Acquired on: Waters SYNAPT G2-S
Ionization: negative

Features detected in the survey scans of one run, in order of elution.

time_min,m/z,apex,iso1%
8.95,481.236,1.9e3,-
8.95,836.534,1.8e3,-
8.95,592.264,1.8e3,-
8.95,741.524,1.4e3,-
8.95,773.528,1.3e3,-
8.95,152.996,1.3e3,-
8.95,658.235,1.3e3,-
8.95,183.012,1.1e3,-
8.95,769.554,9.7e2,-
8.95,795.569,9.1e2,-
8.95,790.497,8.9e2,71
8.95,637.275,8.8e2,-
8.95,492.344,8.5e2,-
8.95,715.571,7.9e2,-
8.95,728.522,7.6e2,-
8.95,453.262,7.5e2,-
8.95,413.159,6.8e2,-
8.95,329.247,6.6e2,-
8.95,814.500,6.2e2,73
8.95,381.264,6.0e2,-
8.95,648.344,5.7e2,-
8.95,656.317,5.1e2,-
8.95,676.492,4.5e2,-
8.97,566.248,2.6e3,-
8.97,436.252,1.9e3,-
8.97,437.260,1.2e3,-
8.97,457.236,1.1e3,-
8.97,796.581,1.0e3,-
8.97,389.268,7.8e2,-
8.97,870.543,7.6e2,-
8.97,952.524,6.8e2,-
8.97,777.557,6.1e2,-
8.97,718.534,5.8e2,-
8.97,859.689,5.8e2,-
8.97,307.193,5.2e2,-
8.97,594.277,5.2e2,-
8.97,806.578,5.0e2,-
8.97,464.291,4.8e2,-
8.97,692.617,4.7e2,-
9.00,277.109,3.7e3,-
9.00,810.525,1.3e3,-
9.00,898.577,9.7e2,-
9.00,504.308,6.8e2,-
9.00,953.539,4.6e2,-
9.02,856.604,2.9e3,52
9.02,647.319,2.4e3,-
9.02,645.363,2.0e3,-
9.02,902.515,1.6e3,-
9.02,248.080,9.2e2,-
9.02,467.311,6.9e2,-
9.02,928.527,5.3e2,68
9.02,872.478,5.0e2,-
9.03,533.289,4.6e3,30
9.03,255.233,3.3e3,24
9.03,583.197,1.4e3,-
9.03,619.246,1.2e3,-
9.03,951.520,1.1e3,-
9.03,623.188,9.8e2,-
9.03,467.278,5.7e2,-
9.03,776.599,5.4e2,-
9.05,581.240,3.0e3,33
9.05,832.596,2.4e3,-
9.05,843.411,1.5e3,-
9.05,393.294,9.9e2,-
9.05,900.508,6.9e2,-
9.05,612.330,5.9e2,-
9.05,829.641,5.2e2,-
9.07,671.339,2.3e3,34
9.07,433.235,1.7e3,-
9.07,782.497,1.0e3,54
9.07,601.205,7.6e2,-
9.07,719.469,7.4e2,-
9.07,867.516,6.8e2,-
9.07,455.186,5.7e2,-
9.08,412.252,3.7e3,-
9.08,323.189,2.7e3,-
9.08,529.307,2.6e3,21
9.08,469.297,1.8e3,-
9.08,925.503,1.5e3,-
9.08,387.180,1.2e3,-
9.08,858.611,6.1e2,-
9.08,481.312,5.6e2,-
9.08,721.354,5.2e2,-
9.08,626.215,5.0e2,-
9.10,502.286,2.1e3,-
9.10,665.304,2.1e3,20
9.10,878.586,1.5e3,-
9.10,311.223,7.9e2,-
9.10,773.580,5.7e2,-
9.10,896.470,5.7e2,-
9.10,699.336,4.7e2,-
9.12,489.213,2.5e3,-
9.12,591.372,1.0e3,-
9.12,640.195,6.1e2,-
9.12,907.533,5.8e2,-
9.12,868.521,4.5e2,-
9.14,361.238,3.2e3,-
9.14,810.538,2.3e3,42
9.14,491.276,1.1e3,-
9.14,512.300,1.1e3,-
9.14,774.492,6.2e2,-
9.14,689.555,4.9e2,-
9.14,568.332,4.9e2,-
9.15,881.596,2.0e3,-
9.15,515.277,1.9e3,-
9.15,459.272,1.9e3,-
9.15,605.387,1.3e3,-
9.15,721.500,7.4e2,-
9.15,772.576,6.5e2,-
9.15,634.370,6.4e2,-
9.15,844.414,6.3e2,-
9.15,950.516,4.8e2,-
9.18,551.259,4.5e3,-
9.18,583.197,2.2e3,-
9.18,208.073,1.3e3,-
9.18,607.274,1.3e3,-
9.18,361.166,6.8e2,-
9.18,1076.788,6.7e2,-
9.18,881.427,5.1e2,-
9.18,695.465,5.0e2,-
9.20,426.160,3.8e3,34
9.20,359.187,3.3e3,20
9.20,281.248,2.6e3,-
9.20,577.276,2.5e3,-
9.20,295.094,1.9e3,-
9.20,489.276,1.5e3,-
9.20,309.207,1.1e3,-
9.20,816.560,6.9e2,-
9.20,670.325,4.6e2,-
9.22,179.108,3.5e3,-
9.22,820.511,2.8e3,-
9.22,434.237,2.3e3,-
9.22,367.215,2.0e3,-
9.22,217.196,1.9e3,-
9.22,379.122,1.9e3,-
9.22,409.112,1.9e3,-
9.22,609.211,1.1e3,-
9.22,443.348,1.0e3,-
9.22,391.125,8.5e2,-
9.22,393.138,6.9e2,-
9.22,783.513,5.3e2,-
9.23,832.514,2.6e3,-
9.23,825.402,1.6e3,-
9.23,807.498,1.4e3,-
9.23,431.117,9.6e2,-
9.23,393.171,8.2e2,-
9.23,900.494,7.6e2,-
9.23,922.488,7.2e2,-
9.23,866.504,6.1e2,-
9.23,737.351,6.0e2,-
9.23,727.366,5.8e2,-
9.23,793.500,4.6e2,-
9.25,659.340,3.4e3,40
9.25,831.500,8.9e2,-
9.25,787.531,8.5e2,-
9.25,808.549,5.7e2,-
9.25,771.517,5.2e2,-
9.25,183.012,4.9e2,-
9.27,559.303,3.9e3,37
9.27,539.298,3.4e3,35
9.27,531.284,3.1e3,-
9.27,477.303,2.3e3,-
9.27,711.382,2.1e3,-
9.27,371.156,1.9e3,-
9.27,904.593,9.6e2,-
9.27,866.452,8.9e2,-
9.27,841.397,7.6e2,-
9.27,740.369,6.3e2,-
9.27,901.570,6.1e2,-
9.27,793.375,6.0e2,-
9.27,628.232,5.2e2,-
9.27,1048.759,4.9e2,-
9.28,475.262,4.5e3,-
9.28,1181.902,3.3e3,-
9.28,474.262,3.2e3,-
9.28,185.075,1.8e3,-
9.28,411.241,1.6e3,-
9.28,481.235,1.4e3,-
9.28,953.526,1.1e3,-
9.28,880.602,8.4e2,-
9.28,826.405,7.4e2,-
9.28,827.415,6.8e2,-
9.28,503.296,6.6e2,-
9.28,842.506,5.6e2,-
9.28,331.264,5.3e2,-
9.28,779.487,5.1e2,-
9.30,452.277,3.8e3,-
9.30,481.300,1.8e3,-
9.30,771.390,1.6e3,-
9.30,341.189,9.4e2,-
9.30,865.435,8.2e2,-
9.30,855.412,4.9e2,-
9.32,450.262,2.1e3,-
9.32,609.161,2.0e3,-
9.32,309.081,1.5e3,-
9.32,877.575,7.5e2,-
9.32,438.267,7.0e2,-
9.32,952.522,6.0e2,-
9.34,459.231,1.9e3,-
9.34,457.235,1.3e3,-
